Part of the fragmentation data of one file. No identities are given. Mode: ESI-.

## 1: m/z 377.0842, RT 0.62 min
+++ over 30%: 135.027	165.038	191.054	195.049	341.107 | ++ 5 to 30%: 342.110	377.084 | + up to 5%: 132.027	161.042	196.051	237.059	262.055	267.070

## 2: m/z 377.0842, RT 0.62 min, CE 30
+++ over 30%: 96.861	341.106	377.082

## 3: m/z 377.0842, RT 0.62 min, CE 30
+++ over 30%: 72.269	96.859	341.105	377.086

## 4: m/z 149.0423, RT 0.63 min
+++ over 30%: 146.043	149.042 | + up to 5%: 147.046

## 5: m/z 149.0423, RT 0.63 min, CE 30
+++ over 30%: 89.022

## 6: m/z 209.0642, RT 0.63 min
+++ over 30%: 146.043	149.042	209.064 | + up to 5%: 147.046	150.046

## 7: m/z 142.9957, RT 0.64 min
+++ over 30%: 142.996 | ++ 5 to 30%: 129.016	133.011 | + up to 5%: 125.021

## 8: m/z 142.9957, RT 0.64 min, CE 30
+++ over 30%: 142.996	143.022

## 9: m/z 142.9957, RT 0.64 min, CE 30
+++ over 30%: 71.012	142.996

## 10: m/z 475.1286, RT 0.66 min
+++ over 30%: 133.012 | ++ 5 to 30%: 439.083	475.129 | + up to 5%: 134.014

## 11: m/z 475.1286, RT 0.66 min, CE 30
+++ over 30%: 96.861	133.011 | ++ 5 to 30%: 72.795

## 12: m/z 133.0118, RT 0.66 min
+++ over 30%: 133.012

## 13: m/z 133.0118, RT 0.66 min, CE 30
+++ over 30%: 71.012	115.001 | ++ 5 to 30%: 72.991	89.022	133.011 | + up to 5%: 96.859

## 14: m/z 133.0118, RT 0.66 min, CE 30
+++ over 30%: 71.011	115.001 | ++ 5 to 30%: 72.991	89.021	133.011

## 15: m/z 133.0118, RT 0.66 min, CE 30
+++ over 30%: 71.011	115.001 | ++ 5 to 30%: 72.991	89.022	133.011

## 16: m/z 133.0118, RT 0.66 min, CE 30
+++ over 30%: 71.012	115.001 | ++ 5 to 30%: 72.991	89.022	133.011

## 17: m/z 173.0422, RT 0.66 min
+++ over 30%: 133.012 | + up to 5%: 134.014	173.042

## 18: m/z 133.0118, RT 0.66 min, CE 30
+++ over 30%: 71.012	115.001 | ++ 5 to 30%: 72.990	89.022	133.011 | + up to 5%: 96.857

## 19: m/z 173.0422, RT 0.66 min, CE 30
+++ over 30%: 71.011	85.027	93.032	111.006	142.995 | ++ 5 to 30%: 73.027	83.048	99.006	111.042	112.985	124.985	129.016	137.022 | + up to 5%: 57.033	83.011	99.042	155.032	173.043

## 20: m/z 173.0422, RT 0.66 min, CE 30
+++ over 30%: 85.027 | ++ 5 to 30%: 71.011	73.027	93.032	99.006	111.006	111.042	112.985	124.985	129.016	137.021	142.996 | + up to 5%: 83.012	83.048	99.042	173.042

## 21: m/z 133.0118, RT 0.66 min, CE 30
+++ over 30%: 71.011	115.001 | ++ 5 to 30%: 72.990	89.022	133.011

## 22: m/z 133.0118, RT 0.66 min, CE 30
+++ over 30%: 71.011	115.001 | ++ 5 to 30%: 72.991	87.006	89.022	133.011

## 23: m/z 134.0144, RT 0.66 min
+++ over 30%: 133.012 | + up to 5%: 134.014

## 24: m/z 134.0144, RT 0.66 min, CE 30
+++ over 30%: 72.015	116.004 | ++ 5 to 30%: 71.011	72.991	90.025	134.015 | + up to 5%: 73.994

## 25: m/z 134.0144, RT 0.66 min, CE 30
+++ over 30%: 72.015	116.004 | ++ 5 to 30%: 71.012	72.991	73.995	90.025	134.015 | + up to 5%: 96.860

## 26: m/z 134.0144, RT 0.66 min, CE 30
+++ over 30%: 72.015	116.004 | ++ 5 to 30%: 71.012	96.860	134.014

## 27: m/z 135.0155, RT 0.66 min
+++ over 30%: 133.012

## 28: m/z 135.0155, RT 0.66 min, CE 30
+++ over 30%: 75.006	117.005 | ++ 5 to 30%: 59.012	71.011	72.990	73.016	89.022	115.001	135.016

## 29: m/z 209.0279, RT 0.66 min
+++ over 30%: 133.012 | + up to 5%: 134.014	142.996	146.043

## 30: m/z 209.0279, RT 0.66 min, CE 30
+++ over 30%: 85.027 | ++ 5 to 30%: 57.033	59.012	71.011	87.006	111.006	129.016	133.012	191.017	209.028 | + up to 5%: 72.919	84.019	89.021	96.861	147.027	159.027

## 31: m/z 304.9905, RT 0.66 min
+++ over 30%: 133.012 | + up to 5%: 134.014	173.042

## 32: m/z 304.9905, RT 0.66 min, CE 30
+++ over 30%: 133.011 | ++ 5 to 30%: 96.859	115.001

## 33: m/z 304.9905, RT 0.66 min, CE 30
+++ over 30%: 115.001	133.011

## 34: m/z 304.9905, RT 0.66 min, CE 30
+++ over 30%: 133.012 | ++ 5 to 30%: 96.860

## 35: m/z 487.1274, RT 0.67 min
+++ over 30%: 133.012 | + up to 5%: 134.014

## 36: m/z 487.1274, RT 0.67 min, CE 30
+++ over 30%: 145.011 | ++ 5 to 30%: 96.857	96.863	101.022

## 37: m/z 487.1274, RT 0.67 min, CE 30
+++ over 30%: 96.859	145.011

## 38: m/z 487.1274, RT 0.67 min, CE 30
+++ over 30%: 145.012

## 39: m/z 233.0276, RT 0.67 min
+++ over 30%: 145.011 | ++ 5 to 30%: 233.028 | + up to 5%: 146.014	149.006

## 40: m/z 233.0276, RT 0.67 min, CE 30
+++ over 30%: 101.022	115.918	145.011 | ++ 5 to 30%: 96.858	96.957	99.006	99.923	116.926	127.037

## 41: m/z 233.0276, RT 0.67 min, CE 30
+++ over 30%: 101.022	145.011 | ++ 5 to 30%: 99.006	115.918	127.037

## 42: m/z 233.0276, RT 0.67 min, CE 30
+++ over 30%: 101.022	115.918	145.011 | ++ 5 to 30%: 99.006	116.926	127.037

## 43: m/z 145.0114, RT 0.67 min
+++ over 30%: 145.011

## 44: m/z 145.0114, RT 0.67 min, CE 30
+++ over 30%: 72.322	96.862	101.022

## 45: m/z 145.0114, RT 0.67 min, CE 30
+++ over 30%: 57.032	96.858	101.022 | ++ 5 to 30%: 96.864

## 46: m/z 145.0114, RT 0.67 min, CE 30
+++ over 30%: 72.320	96.856	96.863	101.022

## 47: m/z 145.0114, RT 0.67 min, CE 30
+++ over 30%: 72.622	96.864	115.918

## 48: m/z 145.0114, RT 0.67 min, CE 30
+++ over 30%: 101.022	115.918

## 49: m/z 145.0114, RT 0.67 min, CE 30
+++ over 30%: 115.918

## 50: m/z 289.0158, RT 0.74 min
+++ over 30%: 289.016

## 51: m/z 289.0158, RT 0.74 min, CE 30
+++ over 30%: 133.011 | ++ 5 to 30%: 96.957	96.967	115.001

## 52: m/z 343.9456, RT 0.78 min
+++ over 30%: 343.946

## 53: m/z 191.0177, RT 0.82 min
+++ over 30%: 191.018

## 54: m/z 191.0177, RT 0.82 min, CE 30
+++ over 30%: 87.006	111.006 | ++ 5 to 30%: 85.027	191.017 | + up to 5%: 57.033	129.016

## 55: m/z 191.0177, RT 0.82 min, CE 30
+++ over 30%: 111.006 | ++ 5 to 30%: 85.027	87.006	191.017 | + up to 5%: 57.033	129.016	173.006

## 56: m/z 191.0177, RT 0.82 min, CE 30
+++ over 30%: 87.006	111.006 | ++ 5 to 30%: 85.027	191.017 | + up to 5%: 57.033	102.946	129.016

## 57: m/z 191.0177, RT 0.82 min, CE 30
+++ over 30%: 87.006	111.006 | ++ 5 to 30%: 85.027	102.946	191.017 | + up to 5%: 57.033	129.016	146.895	146.936	162.890

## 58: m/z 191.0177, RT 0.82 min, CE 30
+++ over 30%: 87.006	111.006 | ++ 5 to 30%: 85.027	102.946	129.016	146.936	162.890	191.017 | + up to 5%: 57.032	87.922	146.896

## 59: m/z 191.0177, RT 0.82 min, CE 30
+++ over 30%: 87.006	102.946	111.006 | ++ 5 to 30%: 85.027	146.895	146.936	162.891	191.017 | + up to 5%: 57.032	58.957	87.922	129.016

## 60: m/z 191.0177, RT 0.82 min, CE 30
+++ over 30%: 87.006	102.946	111.006 | ++ 5 to 30%: 85.027	87.922	129.017	146.896	146.935	162.890	191.017 | + up to 5%: 57.032	58.957	173.006
